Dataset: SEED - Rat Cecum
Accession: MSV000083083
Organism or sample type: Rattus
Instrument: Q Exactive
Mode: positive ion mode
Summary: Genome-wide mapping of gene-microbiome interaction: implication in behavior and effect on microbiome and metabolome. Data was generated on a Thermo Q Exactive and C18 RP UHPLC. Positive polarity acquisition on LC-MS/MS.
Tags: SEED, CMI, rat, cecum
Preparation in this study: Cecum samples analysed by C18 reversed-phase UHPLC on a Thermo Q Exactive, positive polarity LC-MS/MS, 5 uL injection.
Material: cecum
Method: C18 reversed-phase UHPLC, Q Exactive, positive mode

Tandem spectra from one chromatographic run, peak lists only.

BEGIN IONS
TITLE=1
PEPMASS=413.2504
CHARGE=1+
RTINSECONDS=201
129.1392 6
144.9924 6
182.1181 45
199.2005 7
231.1880 7
235.1476 8
247.1801 7
307.2019 13
408.7287 7
413.2508 100
END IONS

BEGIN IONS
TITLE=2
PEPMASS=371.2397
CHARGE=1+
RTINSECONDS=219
148.8200 3
174.9412 2
353.2460 12
371.2402 100
END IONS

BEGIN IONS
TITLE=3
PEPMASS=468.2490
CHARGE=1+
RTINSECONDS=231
95.1337 3
285.1582 16
318.1571 4
343.1656 31
344.1730 100
468.2492 21
END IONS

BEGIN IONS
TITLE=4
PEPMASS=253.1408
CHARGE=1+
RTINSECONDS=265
190.9441 8
253.1412 100
END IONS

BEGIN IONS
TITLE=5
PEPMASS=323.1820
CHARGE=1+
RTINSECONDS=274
78.0872 2
323.1825 100
END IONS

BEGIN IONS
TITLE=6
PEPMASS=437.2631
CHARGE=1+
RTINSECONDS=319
122.8579 6
218.7939 6
239.0157 5
437.2634 100
END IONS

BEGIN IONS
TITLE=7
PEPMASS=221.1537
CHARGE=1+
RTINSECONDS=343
81.0700 18
93.0697 16
105.0697 19
107.0854 40
119.0853 23
133.1007 14
156.9694 29
159.1168 21
161.1324 100
165.0911 11
175.1479 22
185.1324 16
203.1425 30
221.1519 61
END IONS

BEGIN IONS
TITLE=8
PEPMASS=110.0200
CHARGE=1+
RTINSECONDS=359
67.0544 7
69.0449 4
70.0655 1
72.9372 4
77.9988 9
81.0699 2
87.0040 100
88.0040 1
93.0448 2
96.0092 11
END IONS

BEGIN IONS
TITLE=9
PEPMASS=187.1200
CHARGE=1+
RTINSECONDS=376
83.0858 3
88.0215 15
122.9643 3
187.1229 100
END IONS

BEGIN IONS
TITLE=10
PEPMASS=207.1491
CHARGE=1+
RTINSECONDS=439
84.9598 83
102.9704 7
115.9640 100
125.9862 10
133.9745 23
143.9972 19
148.1122 22
149.0596 7
165.1134 4
184.0028 5
199.8188 4
207.1488 70
END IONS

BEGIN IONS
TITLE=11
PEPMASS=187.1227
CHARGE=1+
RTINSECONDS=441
88.0217 10
122.9642 5
187.1227 100
END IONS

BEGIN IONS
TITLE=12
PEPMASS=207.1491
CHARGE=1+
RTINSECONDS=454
84.9598 52
102.9697 6
115.9639 100
122.0961 3
133.9745 29
140.8697 3
143.9966 14
148.1119 13
156.9899 3
165.9909 4
175.8284 3
180.9349 4
184.0008 7
207.1490 67
END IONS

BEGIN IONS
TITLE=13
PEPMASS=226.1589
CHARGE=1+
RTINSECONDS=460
84.0618 4
90.9766 32
104.0357 5
189.9237 5
226.1592 100
END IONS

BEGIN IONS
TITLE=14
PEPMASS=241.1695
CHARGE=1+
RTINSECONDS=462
68.9055 5
93.1170 5
241.1700 100
END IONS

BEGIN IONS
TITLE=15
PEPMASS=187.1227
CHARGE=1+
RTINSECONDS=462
75.0928 1
83.0854 1
88.0215 6
122.9645 2
187.1227 100
END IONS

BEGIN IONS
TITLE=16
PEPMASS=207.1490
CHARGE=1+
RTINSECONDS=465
80.9481 6
84.9597 33
102.9704 4
106.0654 4
115.9641 100
133.9746 24
138.9786 4
143.9974 11
148.1119 21
149.0592 4
150.1270 4
166.0970 4
184.0018 5
207.1487 72
END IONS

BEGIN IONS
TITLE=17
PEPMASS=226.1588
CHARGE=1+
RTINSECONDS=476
69.0701 4
90.9766 25
137.9041 4
226.1591 100
END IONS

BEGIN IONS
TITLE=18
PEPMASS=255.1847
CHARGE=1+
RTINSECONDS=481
59.9888 4
91.8743 5
107.0480 5
239.9602 5
255.1858 100
END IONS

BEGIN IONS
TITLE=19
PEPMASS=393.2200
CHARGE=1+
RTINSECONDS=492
77.0742 4
236.1020 5
305.1690 4
307.1338 16
309.1505 37
311.1670 23
312.1712 5
327.1621 15
329.1769 100
330.1816 7
347.1890 25
END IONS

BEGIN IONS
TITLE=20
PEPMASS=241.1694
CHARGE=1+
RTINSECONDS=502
189.8053 3
241.1693 100
END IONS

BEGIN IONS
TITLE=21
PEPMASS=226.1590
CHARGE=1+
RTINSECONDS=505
51.9836 4
69.0702 6
90.9768 30
128.0613 4
136.8533 3
184.8890 7
226.1590 100
END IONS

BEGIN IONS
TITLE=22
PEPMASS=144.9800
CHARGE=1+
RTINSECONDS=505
62.9294 20
103.9555 14
120.9648 2
121.9660 100
122.9696 2
144.9818 4
END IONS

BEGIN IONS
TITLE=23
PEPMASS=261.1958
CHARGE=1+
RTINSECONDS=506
202.1597 6
261.1960 100
END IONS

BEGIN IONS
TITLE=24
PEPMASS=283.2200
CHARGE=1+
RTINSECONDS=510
140.0907 7
213.8884 9
231.9008 30
236.8815 9
241.8847 13
259.8956 12
283.2181 100
END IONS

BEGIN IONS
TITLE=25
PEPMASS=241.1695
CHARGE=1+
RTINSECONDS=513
181.0478 3
241.1694 100
END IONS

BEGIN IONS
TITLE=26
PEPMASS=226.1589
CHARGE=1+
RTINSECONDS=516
83.0857 3
90.9765 24
120.0814 2
184.8883 6
226.1588 100
END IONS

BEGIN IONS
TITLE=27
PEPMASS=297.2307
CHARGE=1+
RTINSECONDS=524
67.0866 5
87.9773 8
102.8791 7
148.9571 6
185.7908 8
224.9521 6
232.8978 7
233.8991 13
297.2324 100
END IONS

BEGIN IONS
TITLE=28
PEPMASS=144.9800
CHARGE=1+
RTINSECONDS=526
62.9294 20
103.9555 14
120.9649 2
121.9660 100
144.9818 4
END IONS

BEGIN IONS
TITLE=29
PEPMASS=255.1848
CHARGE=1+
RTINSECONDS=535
75.9805 2
131.0492 2
252.2878 2
255.1855 100
END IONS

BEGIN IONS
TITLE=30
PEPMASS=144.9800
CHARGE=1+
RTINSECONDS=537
60.0447 2
62.9294 22
103.9554 14
120.9648 3
121.9660 100
144.9820 4
END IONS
